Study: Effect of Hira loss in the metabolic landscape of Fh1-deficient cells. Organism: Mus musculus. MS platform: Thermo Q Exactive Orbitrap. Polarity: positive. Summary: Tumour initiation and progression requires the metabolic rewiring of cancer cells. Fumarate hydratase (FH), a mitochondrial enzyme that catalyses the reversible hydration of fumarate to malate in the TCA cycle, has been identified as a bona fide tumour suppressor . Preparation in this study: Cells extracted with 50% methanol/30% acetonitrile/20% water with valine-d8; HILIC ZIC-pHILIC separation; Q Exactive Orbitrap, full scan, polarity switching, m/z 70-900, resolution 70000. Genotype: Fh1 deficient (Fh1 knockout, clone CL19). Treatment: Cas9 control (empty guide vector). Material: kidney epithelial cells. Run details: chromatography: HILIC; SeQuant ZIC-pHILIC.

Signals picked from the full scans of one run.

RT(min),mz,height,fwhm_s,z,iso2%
17.18,165.113,2.8e5,105,-,-
17.20,144.982,2.0e6,17,-,-
17.20,141.113,2.5e5,48,-,-
17.22,124.087,1.9e6,6,-,-
17.22,250.064,2.1e5,14,-,-
17.24,421.173,1.2e6,32,1,-
17.26,136.062,3.0e5,52,-,-
17.26,140.011,2.6e5,106,-,-
17.28,178.122,3.1e5,164,-,-
17.28,183.078,2.9e5,105,-,-
17.28,209.069,2.3e5,17,-,-
17.30,146.980,1.0e6,133,-,-
17.30,147.168,9.6e5,117,-,-
17.30,139.050,3.1e5,15,-,-
17.32,88.076,1.7e6,27,-,-
17.32,90.091,1.5e6,22,-,-
17.32,89.107,5.8e5,54,-,-
17.36,461.138,1.0e6,64,-,-
17.36,212.075,2.3e5,38,-,-
17.44,226.904,2.3e5,19,-,-
17.46,207.124,3.0e5,122,-,-
17.46,139.050,2.7e5,8,-,-
17.46,234.918,2.5e5,30,-,-
17.46,274.910,2.2e5,12,-,-
17.46,168.946,2.2e5,28,-,-
17.48,83.060,2.2e6,22,1,-
17.48,124.087,2.1e6,18,-,-
17.48,143.081,1.7e6,153,1,-
17.48,184.073,1.5e6,151,-,-
17.48,125.071,1.1e6,59,-,-
17.48,189.113,1.0e6,157,-,-
17.48,129.139,9.6e5,166,-,-
17.48,212.081,6.8e5,44,-,-
17.48,158.165,3.6e5,107,-,-
17.48,156.138,3.5e5,69,-,-
17.48,161.092,3.2e5,83,-,-
17.48,112.112,2.5e5,100,-,-
17.48,81.045,2.4e5,45,-,-
17.50,88.076,1.7e6,9,-,-
17.50,74.097,1.3e6,34,-,-
17.52,98.983,6.7e5,94,-,-
17.52,102.074,2.4e5,76,-,-
17.54,256.058,2.3e5,30,-,-
17.56,212.127,2.7e5,9,-,-
17.58,213.094,9.1e5,38,-,-
17.60,83.060,2.4e6,7,-,-
17.62,139.050,2.4e5,11,-,-
17.64,212.112,3.5e5,40,-,-
17.64,432.280,2.0e5,39,-,-
17.65,90.091,1.5e6,24,-,-
17.65,129.066,4.0e5,157,-,-
17.65,137.115,2.8e5,40,-,-
17.67,98.982,3.3e5,6,-,-
17.71,406.202,2.4e5,69,-,-
17.73,117.066,2.3e5,50,-,-
17.77,212.078,3.5e5,43,-,-
17.83,212.084,1.5e6,45,-,-
17.85,275.103,7.7e5,162,-,-
17.85,128.082,3.6e5,112,-,-
17.85,213.123,3.4e5,179,-,-
17.87,360.047,3.1e5,139,-,-
17.87,199.180,2.2e5,17,-,-
17.87,112.076,2.1e5,18,-,-
17.89,88.076,1.9e6,25,-,-
17.89,124.087,1.8e6,40,-,-
17.89,102.128,1.3e6,68,1,-
17.89,129.102,2.1e5,56,-,-
17.91,216.066,5.2e5,155,-,-
17.91,168.069,2.7e5,45,-,-
17.93,235.080,2.0e6,162,-,-
17.93,139.050,3.2e5,32,-,-
17.93,156.077,2.9e5,110,-,-
17.97,90.055,3.4e5,9,-,-
17.97,147.076,3.4e5,134,-,-
17.97,297.159,2.0e5,37,-,-
17.99,236.073,1.2e6,162,-,-
17.99,212.129,2.5e5,12,-,-
17.99,300.194,2.2e5,60,-,-
18.05,339.620,8.4e5,117,2,-
18.05,247.166,4.1e5,171,-,-
18.05,406.690,2.6e5,54,-,-
18.07,212.085,1.7e6,48,-,-
18.07,160.097,6.5e5,163,-,-
18.07,157.170,6.3e5,150,-,-
18.07,164.930,4.8e5,53,-,-
18.07,291.640,4.3e5,9,-,-
18.07,212.112,4.0e5,20,-,-
18.07,231.133,3.7e5,131,-,-
18.07,157.097,3.4e5,168,-,-
18.07,212.075,3.1e5,7,-,-
18.07,658.248,2.5e5,27,-,-
18.07,166.086,2.5e5,37,-,-
18.07,199.108,2.4e5,19,-,-
18.07,239.148,2.2e5,18,-,-
18.07,142.097,2.2e5,34,-,-
18.07,167.101,2.0e5,73,-,-
18.13,142.948,4.4e5,73,-,-
18.15,187.127,2.8e5,144,-,-
18.15,550.708,2.8e5,25,-,-
18.15,357.252,2.6e5,48,-,-
